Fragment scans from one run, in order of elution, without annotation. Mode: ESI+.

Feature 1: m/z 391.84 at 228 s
112.61 3; 148.91 100; 149.78 2; 165.94 3; 166.67 48; 259.72 4; 260.48 25; 277.99 4; 278.67 77

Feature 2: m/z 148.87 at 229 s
72.86 11; 80.61 8; 85.98 10; 89.95 8; 104.74 14; 116.49 100; 130.68 19; 134.41 56; 138.77 12; 149.00 34

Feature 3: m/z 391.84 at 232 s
112.49 3; 148.92 100; 166.67 44; 259.17 4; 260.34 22; 278.65 76; 279.74 2

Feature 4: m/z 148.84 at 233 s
72.92 11; 106.65 7; 116.57 100; 120.75 16; 129.63 4; 130.64 15; 134.39 55; 138.68 38; 148.85 35

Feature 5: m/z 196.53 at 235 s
112.75 14; 149.60 4; 161.14 7; 163.59 100; 164.68 6; 168.71 18; 178.14 14; 178.85 16; 180.84 36; 181.54 35

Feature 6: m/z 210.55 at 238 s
69.74 23; 147.98 38; 148.78 100; 166.78 49; 177.60 38; 181.24 21; 192.19 26; 192.85 78; 195.27 62; 210.75 38

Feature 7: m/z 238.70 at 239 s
114.77 9; 160.41 8; 162.78 100; 177.07 12; 178.62 10; 180.46 14; 203.35 12; 206.40 8; 220.87 59; 224.58 17

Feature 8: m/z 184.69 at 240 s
140.68 6; 148.70 11; 154.76 43; 155.77 100; 156.77 11; 165.59 11; 166.82 33; 169.22 5; 170.74 6; 184.79 21

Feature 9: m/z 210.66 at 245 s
148.84 100; 150.88 15; 166.13 8; 166.89 27; 177.59 11; 182.81 37; 192.64 19; 195.50 16; 196.55 15; 211.03 8

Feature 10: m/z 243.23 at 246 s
104.75 4; 112.76 5; 158.84 5; 184.83 5; 210.78 7; 214.57 9; 215.80 5; 217.42 8; 224.79 10; 242.96 100

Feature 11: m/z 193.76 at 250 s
86.87 4; 95.07 6; 114.78 7; 116.25 6; 148.50 5; 161.58 29; 175.76 34; 178.19 4; 179.55 100; 193.79 14

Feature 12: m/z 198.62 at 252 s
110.75 32; 112.71 27; 122.82 25; 152.62 27; 162.70 27; 166.96 71; 179.73 43; 180.74 100; 182.83 25; 198.93 38

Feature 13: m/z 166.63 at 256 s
104.72 33; 120.81 20; 122.79 14; 125.00 21; 134.92 27; 137.76 16; 138.70 19; 148.58 64; 151.44 31; 152.50 100

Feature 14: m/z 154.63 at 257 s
84.61 15; 92.66 35; 94.96 13; 108.80 50; 112.79 67; 122.75 28; 126.92 33; 136.75 100; 140.46 50; 154.88 5

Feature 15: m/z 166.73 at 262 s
104.91 30; 106.82 10; 108.81 10; 120.85 13; 137.73 18; 138.81 16; 147.12 17; 148.72 100; 151.56 14; 152.62 28

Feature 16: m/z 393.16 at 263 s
148.99 83; 150.01 100; 151.05 23; 166.80 47; 167.73 32; 168.82 33; 260.97 50; 278.75 30; 279.67 68; 280.75 66

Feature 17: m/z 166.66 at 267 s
104.56 25; 106.74 6; 131.96 7; 133.46 14; 134.62 19; 138.64 7; 148.72 100; 151.47 9; 152.57 68; 166.75 20

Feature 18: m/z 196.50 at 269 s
118.61 4; 163.55 100; 168.87 6; 177.75 8; 178.76 11; 180.85 17; 181.49 59; 182.54 4; 196.22 11; 196.88 9

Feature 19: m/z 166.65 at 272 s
104.90 19; 105.83 16; 106.97 14; 110.68 11; 119.72 16; 134.54 14; 148.74 100; 149.61 12; 152.48 18; 166.95 15

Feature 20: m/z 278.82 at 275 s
148.88 94; 162.60 5; 166.63 53; 204.42 100; 209.20 14; 234.59 9; 249.84 6; 250.70 13; 260.83 57; 264.16 13

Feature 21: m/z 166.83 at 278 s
104.54 19; 120.73 24; 124.67 21; 134.69 61; 137.75 33; 138.72 45; 147.43 14; 148.75 100; 152.51 83; 166.86 39

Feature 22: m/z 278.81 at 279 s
148.87 55; 163.34 9; 166.68 58; 203.75 20; 204.48 100; 217.60 10; 222.56 12; 245.96 14; 247.42 9; 250.34 9

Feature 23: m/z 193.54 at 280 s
55.66 7; 116.40 12; 134.91 17; 151.93 6; 161.70 27; 163.55 12; 168.59 7; 174.74 54; 179.41 100; 189.53 6

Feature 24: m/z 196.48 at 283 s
112.63 9; 140.75 5; 160.71 4; 163.58 100; 168.76 18; 178.00 10; 178.71 11; 180.45 15; 181.40 88; 182.30 9

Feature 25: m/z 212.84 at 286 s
94.69 32; 124.86 33; 149.95 51; 155.62 45; 165.71 39; 166.72 36; 184.30 31; 194.77 100; 195.84 41; 212.99 46

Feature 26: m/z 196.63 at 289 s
104.87 5; 112.71 32; 120.49 8; 163.59 100; 164.57 12; 166.82 5; 168.75 25; 178.71 39; 181.49 69; 196.78 19

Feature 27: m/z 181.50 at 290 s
86.64 11; 120.55 12; 122.91 26; 148.58 100; 152.70 35; 162.83 66; 163.86 18; 164.86 24; 166.25 74; 168.57 15

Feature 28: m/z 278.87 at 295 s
148.86 59; 165.80 6; 166.83 49; 203.65 29; 204.56 100; 222.80 6; 233.02 6; 250.72 10; 260.64 9; 264.64 10

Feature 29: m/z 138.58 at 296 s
68.61 10; 80.58 25; 94.71 9; 96.84 24; 106.83 9; 109.68 9; 119.81 28; 120.90 100; 124.43 13; 138.76 33

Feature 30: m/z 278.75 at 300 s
148.84 38; 165.16 3; 166.54 4; 204.60 100; 212.70 7; 232.73 6; 250.67 7; 260.20 12; 260.99 6; 278.63 13

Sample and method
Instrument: LCQ Advantage
Treatment: taurolithocholic acid (TLCA)
Run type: medium control
Data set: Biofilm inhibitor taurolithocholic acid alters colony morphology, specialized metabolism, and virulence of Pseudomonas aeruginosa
